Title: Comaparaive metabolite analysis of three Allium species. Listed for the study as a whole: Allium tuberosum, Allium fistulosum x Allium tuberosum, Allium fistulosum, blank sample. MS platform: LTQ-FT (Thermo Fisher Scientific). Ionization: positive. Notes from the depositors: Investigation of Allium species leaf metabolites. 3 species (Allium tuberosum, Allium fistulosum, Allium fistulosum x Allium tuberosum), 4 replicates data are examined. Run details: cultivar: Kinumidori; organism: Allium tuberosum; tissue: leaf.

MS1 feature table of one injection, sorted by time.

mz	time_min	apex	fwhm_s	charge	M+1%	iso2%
376.032	34.87	3.0e4	25	-	-	-
228.196	34.90	1.0e5	11	-	-	-
264.090	34.90	5.8e4	76	-	-	-
315.089	34.90	2.5e4	21	-	-	-
1495.676	34.90	2.0e4	14	-	-	-
1101.666	34.90	1.8e4	18	-	-	-
223.064	34.93	6.2e4	16	-	-	-
962.797	34.93	3.5e4	33	-	-	-
558.920	34.95	2.7e4	30	-	-	-
369.147	34.95	2.3e4	5	-	-	-
228.196	34.98	8.7e4	12	-	-	-
1056.342	34.98	2.4e4	25	-	-	-
378.028	35.01	2.0e4	21	-	-	-
559.215	35.07	5.2e4	13	-	-	-
535.052	35.07	1.9e4	18	-	-	-
223.064	35.10	4.1e4	16	-	-	-
378.040	35.10	3.9e4	15	-	-	-
325.042	35.10	3.2e4	12	-	-	-
1139.652	35.10	2.1e4	19	1	91	-
163.025	35.10	2.0e4	35	-	-	-
608.072	35.13	4.7e4	75	-	-	-
810.936	35.13	4.4e4	77	-	-	-
810.380	35.13	3.9e4	70	2	82	-
818.915	35.13	2.2e4	59	-	-	-
1027.343	35.13	2.0e4	11	-	-	-
810.843	35.16	2.1e4	39	-	-	-
377.041	35.19	7.1e4	71	-	-	-
235.176	35.19	1.9e4	24	-	-	-
315.021	35.19	1.7e4	9	-	-	-
249.206	35.22	3.1e4	19	-	-	-
415.018	35.22	1.7e4	42	-	-	-
283.104	35.22	1.6e4	19	-	-	-
810.902	35.26	8.1e4	50	-	-	-
315.089	35.26	2.3e4	20	-	-	-
894.421	35.26	2.3e4	63	-	-	-
284.098	35.29	2.4e4	27	-	-	-
505.099	35.29	2.3e4	48	-	-	-
480.157	35.29	2.3e4	35	-	-	-
391.285	35.29	2.2e4	18	-	-	-
759.573	35.29	2.2e4	38	-	-	-
539.621	35.33	2.4e4	12	-	-	-
818.414	35.33	2.1e4	46	-	-	-
971.905	35.33	2.0e4	22	-	-	-
1202.234	35.33	1.6e4	18	-	-	-
1214.879	35.36	7.8e4	20	-	-	-
983.090	35.36	4.1e4	18	-	-	-
381.036	35.36	4.0e4	22	-	-	-
983.489	35.36	3.1e4	22	-	-	-
376.032	35.36	2.9e4	48	-	-	-
810.872	35.36	2.9e4	16	-	-	-
1201.982	35.36	2.4e4	20	-	-	-
389.116	35.36	1.8e4	8	-	-	-
1201.401	35.39	1.0e5	20	-	-	-
1201.862	35.39	7.3e4	20	2	83	-
243.071	35.39	5.3e4	75	-	-	-
961.923	35.39	5.2e4	16	-	-	-
972.683	35.39	5.2e4	18	-	-	-
242.074	35.39	5.1e4	53	-	-	-
961.722	35.39	5.1e4	14	-	-	-
972.281	35.39	4.2e4	16	-	-	-
983.691	35.39	4.0e4	16	-	-	-
961.520	35.39	4.0e4	16	-	-	-
1056.843	35.39	3.5e4	35	-	-	-
969.112	35.39	3.1e4	18	-	-	-
309.047	35.39	3.1e4	23	-	-	-
142.097	35.39	2.8e4	32	-	-	-
1202.445	35.39	2.5e4	18	-	-	-
1215.338	35.39	2.5e4	20	2	111	-
297.082	35.39	2.5e4	104	-	-	-
1201.358	35.39	2.3e4	14	-	-	-
378.029	35.39	2.2e4	22	-	-	-
223.064	35.43	7.5e4	30	-	-	-
969.312	35.43	4.7e4	12	-	-	-
962.122	35.43	4.7e4	12	-	-	-
972.481	35.43	4.5e4	16	-	-	-
969.512	35.43	4.2e4	12	-	-	-
1202.192	35.43	3.8e4	22	-	-	-
983.290	35.43	3.5e4	24	-	-	-
356.084	35.43	3.3e4	12	-	-	-
1215.674	35.43	2.5e4	18	-	-	-
1215.419	35.43	2.1e4	14	-	-	-
325.042	35.46	1.1e5	12	-	-	-
342.069	35.46	9.0e4	12	-	-	-
933.317	35.46	6.9e4	10	1	50	-
1201.610	35.46	6.3e4	14	2	117	-
1037.313	35.46	3.3e4	8	-	-	-
327.038	35.46	2.8e4	12	-	-	-
465.994	35.46	2.6e4	12	-	-	-
1201.735	35.46	2.2e4	12	-	-	-
811.383	35.46	2.1e4	32	-	-	-
972.531	35.46	2.0e4	18	-	-	-
628.196	35.46	1.8e4	31	-	-	-
972.332	35.46	1.8e4	16	-	-	-
625.276	35.46	1.6e4	22	-	-	-
1201.940	35.49	3.4e4	20	-	-	-
142.098	35.49	3.0e4	38	-	-	-
1215.089	35.49	2.5e4	20	2	136	-
283.100	35.53	2.6e4	101	-	-	-
810.879	35.56	3.5e4	98	-	-	-
962.323	35.56	2.6e4	18	-	-	-
682.091	35.56	2.0e4	48	-	-	-
961.793	35.60	2.0e4	36	-	-	-
611.168	35.66	2.0e4	21	-	-	-
314.269	35.69	1.7e4	7	-	-	-
318.293	35.72	4.6e4	9	-	-	-
812.409	35.72	1.6e4	30	-	-	-
378.027	35.75	2.1e4	55	-	-	-
541.281	35.77	3.6e4	38	-	-	-
379.038	35.80	9.8e4	379	-	-	-
249.206	35.84	3.7e4	32	-	-	-
198.185	35.84	1.6e4	36	-	-	-
315.089	35.87	3.0e4	81	-	-	-
894.422	35.87	2.6e4	42	-	-	-
382.029	35.87	2.3e4	22	-	-	-
811.376	35.87	1.7e4	39	-	-	-
309.047	35.90	3.0e4	23	-	-	-
1057.093	35.90	2.5e4	52	-	-	-
610.294	35.93	3.6e4	111	-	-	-
269.813	35.93	1.5e4	19	-	-	-
893.417	35.96	4.4e4	71	-	-	-
810.874	35.96	3.2e4	36	-	-	-
962.546	36.00	4.2e4	71	-	-	-
391.284	36.00	1.8e4	47	-	-	-
359.742	36.03	1.8e4	14	-	-	-
469.354	36.06	4.4e4	45	-	-	-
810.952	36.06	2.2e4	63	-	-	-
376.032	36.12	2.8e4	21	-	-	-
599.400	36.12	2.2e4	29	-	-	-
409.031	36.12	2.0e4	44	-	-	-
1133.743	36.12	1.5e4	39	-	-	-
810.451	36.16	2.7e4	365	-	-	-
463.131	36.19	8.9e4	148	1	29	-
541.281	36.19	4.1e4	19	-	-	-
389.116	36.19	1.9e4	27	-	-	-
962.797	36.22	2.9e4	31	-	-	-
554.176	36.22	2.7e4	50	-	-	-
607.266	36.22	1.8e4	25	-	-	-
599.420	36.22	1.6e4	17	-	-	-
315.096	36.25	4.7e4	12	-	-	-
810.382	36.25	3.6e4	23	-	-	-
777.300	36.25	3.6e4	10	-	-	-
235.178	36.25	2.8e4	41	-	-	-
540.613	36.28	9.0e4	73	-	-	-
659.364	36.28	8.9e4	12	1	39	-
694.401	36.28	7.9e4	10	1	40	-
366.151	36.28	5.0e4	10	-	-	-
386.664	36.28	5.0e4	8	-	-	-
1132.741	36.28	2.2e4	19	-	-	-
515.322	36.32	5.1e4	10	-	-	-
469.354	36.32	5.0e4	10	-	-	-
677.388	36.32	3.8e4	10	-	-	-
540.604	36.32	2.3e4	6	-	-	-
249.206	36.35	5.3e4	35	-	-	-
376.032	36.35	2.4e4	28	-	-	-
382.029	36.35	2.3e4	39	-	-	-
227.983	36.35	1.5e4	45	-	-	-
811.382	36.38	1.6e4	26	-	-	-
224.012	36.41	5.5e4	20	-	-	-
1119.727	36.41	3.8e4	64	-	-	-
359.748	36.41	1.6e4	10	-	-	-
142.097	36.45	2.3e4	19	-	-	-
269.810	36.45	1.8e4	10	-	-	-
389.117	36.48	1.8e4	14	-	-	-
625.276	36.48	1.6e4	57	-	-	-
541.282	36.51	4.0e4	14	-	-	-
357.014	36.51	2.9e4	15	-	-	-
591.187	36.51	2.4e4	9	-	-	-
198.185	36.51	1.8e4	16	-	-	-
378.029	36.51	1.8e4	12	-	-	-
559.215	36.54	4.4e4	12	-	-	-
249.206	36.54	4.4e4	9	-	-	-
266.233	36.54	3.6e4	10	-	-	-
480.157	36.54	2.8e4	54	-	-	-
595.288	36.54	2.0e4	9	-	-	-
962.045	36.57	6.0e4	45	-	-	-
1056.592	36.57	4.0e4	86	-	-	-
628.195	36.60	2.7e4	28	-	-	-
315.096	36.65	4.1e4	15	-	-	-
316.284	36.65	3.5e4	10	-	-	-
658.163	36.71	1.1e5	10	2	85	-
605.089	36.71	1.1e5	13	-	-	-
254.085	36.71	6.2e4	12	-	-	-
1123.675	36.71	6.1e4	13	1	61	-
762.210	36.71	4.8e4	7	-	-	-
380.036	36.71	2.5e4	61	-	-	-
505.147	36.74	5.7e4	8	1	45	-
378.025	36.74	2.4e4	20	-	-	-
995.454	36.77	6.0e4	8	1	77	-
294.112	36.77	5.0e4	10	-	-	-
1139.650	36.77	4.7e4	17	1	68	-
532.124	36.77	4.5e4	10	-	-	-
764.207	36.77	4.2e4	8	-	-	-
810.377	36.80	4.8e4	102	-	-	-
308.001	36.80	3.2e4	47	-	-	-
435.064	36.82	2.7e4	12	-	-	-
378.043	36.82	1.7e4	43	-	-	-
811.437	36.85	2.8e4	34	-	-	-
476.277	36.90	6.7e4	9	-	-	-
965.288	36.90	4.0e4	15	-	-	-
294.264	36.90	3.6e4	15	-	-	-
142.097	36.90	2.2e4	11	-	-	-
280.248	36.93	8.3e4	16	-	-	-
357.014	36.93	6.1e4	10	-	-	-
349.131	36.93	3.3e4	11	-	-	-
599.399	36.93	1.9e4	8	-	-	-
591.187	36.95	4.8e4	8	-	-	-
207.525	36.95	3.2e4	18	-	-	-
376.031	36.95	2.1e4	18	-	-	-
1092.318	36.98	5.4e4	10	-	-	-
238.047	36.98	5.4e4	10	-	-	-
1455.754	36.98	4.6e4	15	3	145	-
142.097	36.98	2.0e4	10	-	-	-
378.028	36.98	1.7e4	8	-	-	-
677.374	37.01	7.4e4	8	1	47	-
1092.067	37.01	3.9e4	12	2	104	-
810.881	37.01	3.4e4	89	2	58	-
376.032	37.01	2.8e4	89	-	-	-
1092.818	37.01	2.4e4	24	-	-	-
845.318	37.04	1.0e5	15	1	48	-
1105.548	37.04	6.6e4	20	2	120	-
810.434	37.04	5.6e4	381	2	74	-
1105.297	37.04	4.1e4	12	2	163	-
382.021	37.04	3.1e4	10	-	-	-
238.043	37.04	1.9e4	8	-	-	-
316.287	37.04	1.5e4	10	-	-	-
207.525	37.06	7.8e4	10	-	-	-
336.968	37.06	6.4e4	13	-	-	-
284.517	37.06	4.4e4	8	-	-	-
812.405	37.06	1.8e4	11	-	-	-
1028.094	37.06	1.8e4	12	-	-	-
573.005	37.09	6.3e4	8	-	-	-
378.028	37.09	2.1e4	14	-	-	-
377.995	37.09	2.0e4	10	-	-	-
599.400	37.09	1.5e4	19	-	-	-
278.070	37.12	6.6e4	13	-	-	-
382.029	37.12	2.4e4	29	-	-	-
1105.513	37.12	1.8e4	8	2	86	-
1457.092	37.15	2.3e4	17	-	-	-
810.952	37.15	2.3e4	82	2	56	-
818.414	37.15	2.0e4	29	-	-	-
315.089	37.18	3.0e4	36	-	-	-
224.012	37.21	4.1e4	13	-	-	-
409.031	37.21	1.6e4	10	-	-	-
142.097	37.24	2.0e4	13	-	-	-
198.185	37.30	1.6e4	36	-	-	-
610.294	37.33	3.8e4	24	-	-	-
609.240	37.33	1.9e4	100	-	-	-
617.421	37.36	1.1e5	15	1	47	-
465.127	37.36	2.5e4	31	-	-	-
554.176	37.39	2.6e4	37	-	-	-
142.097	37.39	2.2e4	12	-	-	-
540.939	37.39	1.9e4	44	-	-	-
409.031	37.42	2.1e4	30	-	-	-
961.796	37.46	2.7e4	19	-	-	-
241.074	37.46	2.3e4	42	-	-	-
476.277	37.49	3.9e4	10	-	-	-
558.586	37.49	2.8e4	57	3	87	-
378.027	37.49	1.6e4	15	-	-	-
810.902	37.52	7.4e4	27	-	-	-
315.089	37.52	3.1e4	17	-	-	-
224.012	37.55	5.2e4	31	-	-	-
357.014	37.55	2.1e4	19	-	-	-
1056.090	37.55	2.0e4	23	-	-	-
237.044	37.58	6.1e4	21	-	-	-
382.029	37.58	2.6e4	129	-	-	-
591.187	37.58	1.9e4	19	-	-	-
378.029	37.58	1.9e4	44	-	-	-
625.276	37.58	1.5e4	28	-	-	-
962.296	37.61	8.0e4	154	-	-	-
266.233	37.65	3.8e4	27	-	-	-
845.318	37.65	2.0e4	25	-	-	-
1101.666	37.65	1.9e4	23	-	-	-
391.284	37.65	1.8e4	91	-	-	-
315.096	37.68	5.4e4	9	-	-	-
378.039	37.68	4.0e4	23	1	22	-
965.289	37.68	1.7e4	13	-	-	-
518.324	37.71	9.0e4	9	-	-	-
236.184	37.74	7.2e4	57	-	-	-
539.612	37.74	1.7e4	19	-	-	-
297.082	37.77	2.4e4	62	-	-	-
235.176	37.77	2.1e4	27	-	-	-
269.809	37.77	1.9e4	52	-	-	-
818.915	37.80	2.5e4	25	-	-	-
539.622	37.80	1.8e4	42	-	-	-
578.312	37.84	2.1e4	107	-	-	-
554.176	37.87	2.7e4	52	-	-	-
359.749	37.87	1.8e4	42	-	-	-
812.412	37.87	1.7e4	12	-	-	-
302.305	37.90	3.9e4	8	-	-	-
617.420	37.90	3.1e4	20	-	-	-
142.097	37.90	1.9e4	38	-	-	-
540.947	37.93	7.0e4	71	-	-	-
224.012	37.93	5.6e4	21	-	-	-
812.419	37.93	2.2e4	74	-	-	-
359.750	37.93	1.7e4	31	-	-	-
409.031	37.93	1.7e4	19	-	-	-
264.090	37.97	1.6e4	97	-	-	-
470.357	38.00	2.0e4	42	-	-	-
318.090	38.00	1.7e4	31	-	-	-
359.742	38.00	1.6e4	21	-	-	-
961.793	38.06	2.7e4	29	-	-	-
541.275	38.06	1.7e4	8	-	-	-
266.233	38.10	3.5e4	86	-	-	-
610.294	38.10	3.5e4	42	-	-	-
607.264	38.10	2.0e4	46	-	-	-
389.105	38.10	1.5e4	31	-	-	-
607.348	38.13	3.2e4	25	-	-	-
253.086	38.16	3.0e4	37	-	-	-
241.074	38.16	1.9e4	27	-	-	-
330.300	38.19	9.5e4	9	1	21	-
962.797	38.19	3.7e4	57	-	-	-
541.282	38.22	4.1e4	65	-	-	-
318.089	38.25	1.5e4	22	-	-	-
378.039	38.31	3.8e4	28	-	-	-
625.359	38.38	3.5e4	36	-	-	-
389.105	38.41	1.9e4	25	-	-	-
1133.744	38.41	1.7e4	40	-	-	-
224.012	38.44	5.5e4	25	-	-	-
810.936	38.44	4.0e4	72	-	-	-
540.621	38.47	1.5e4	22	-	-	-
237.044	38.50	8.1e4	12	-	-	-
391.109	38.50	3.9e4	120	-	-	-
381.038	38.50	2.3e4	18	-	-	-
1056.592	38.53	4.5e4	129	2	68	-
810.874	38.53	2.7e4	18	-	-	-
845.317	38.53	1.8e4	9	-	-	-
591.188	38.56	6.3e4	12	-	-	-
378.028	38.56	2.2e4	43	-	-	-
357.014	38.59	7.2e4	12	-	-	-
374.041	38.59	5.8e4	10	-	-	-
551.425	38.59	1.9e4	10	-	-	-
965.289	38.62	5.3e4	10	1	41	-
840.502	38.62	4.6e4	369	1	37	-
376.032	38.62	3.1e4	34	-	-	-
309.998	38.62	2.8e4	116	-	-	-
390.112	38.65	7.2e4	152	-	-	-
810.903	38.65	5.7e4	17	-	-	-
599.430	38.67	4.1e4	15	1	37	-
810.380	38.67	4.1e4	166	-	-	-
224.012	38.70	5.7e4	37	-	-	-
610.294	38.73	3.4e4	13	-	-	-
236.184	38.76	7.0e4	33	-	-	-
235.183	38.76	4.5e4	7	-	-	-
142.098	38.76	2.4e4	28	-	-	-
818.915	38.76	1.7e4	39	-	-	-
519.139	38.79	1.7e4	80	-	-	-
344.316	38.84	7.7e4	9	1	24	-
628.215	38.84	1.5e4	12	-	-	-
540.604	38.87	2.5e4	11	-	-	-
568.428	38.87	1.8e4	52	-	-	-
415.018	38.87	1.7e4	54	-	-	-
555.175	38.87	1.7e4	72	-	-	-
391.285	38.87	1.5e4	64	-	-	-
235.183	38.90	5.2e4	7	-	-	-
642.210	38.90	1.5e4	44	-	-	-
224.012	38.93	5.0e4	9	-	-	-
558.586	38.93	2.8e4	92	-	-	-
810.843	38.93	1.5e4	78	-	-	-
962.547	38.96	5.1e4	141	-	-	-
317.090	39.03	7.9e4	143	-	-	-
541.282	39.03	4.1e4	131	-	-	-
391.109	39.03	4.0e4	22	-	-	-
198.185	39.03	1.6e4	86	-	-	-
359.748	39.03	1.5e4	16	-	-	-
1056.843	39.06	4.1e4	42	-	-	-
269.809	39.09	2.1e4	69	-	-	-
1408.455	39.12	1.6e4	11	-	-	-
359.741	39.12	1.6e4	50	-	-	-
810.872	39.15	3.1e4	20	2	57	-
253.086	39.20	3.0e4	37	-	-	-
376.032	39.20	2.9e4	36	-	-	-
380.026	39.20	1.6e4	42	-	-	-
224.012	39.27	4.7e4	20	-	-	-
389.104	39.27	1.6e4	11	-	-	-
540.605	39.30	3.2e4	16	-	-	-
762.492	39.30	2.3e4	116	1	39	-
142.097	39.30	1.9e4	24	-	-	-
812.422	39.30	1.9e4	55	-	-	-
464.130	39.33	4.4e4	66	-	-	-
856.525	39.33	1.8e4	19	-	-	-
470.357	39.36	1.7e4	49	-	-	-
381.036	39.39	4.0e4	101	-	-	-
756.554	39.39	2.0e4	38	-	-	-
236.184	39.42	7.6e4	28	-	-	-
390.112	39.42	7.5e4	17	-	-	-
253.086	39.42	3.0e4	23	-	-	-
810.872	39.42	2.8e4	13	-	-	-
1101.662	39.42	2.3e4	13	-	-	-
539.618	39.42	2.2e4	48	-	-	-
378.028	39.48	2.2e4	60	-	-	-
391.109	39.52	4.5e4	29	-	-	-
702.214	39.55	1.6e4	25	-	-	-
810.380	39.58	3.6e4	15	-	-	-
376.028	39.58	2.1e4	139	-	-	-
839.479	39.58	1.9e4	52	-	-	-
617.421	39.61	3.0e4	17	-	-	-
756.109	39.61	1.9e4	17	-	-	-
556.173	39.61	1.6e4	19	-	-	-
839.499	39.65	8.9e4	407	-	-	-
315.089	39.65	3.8e4	60	-	-	-
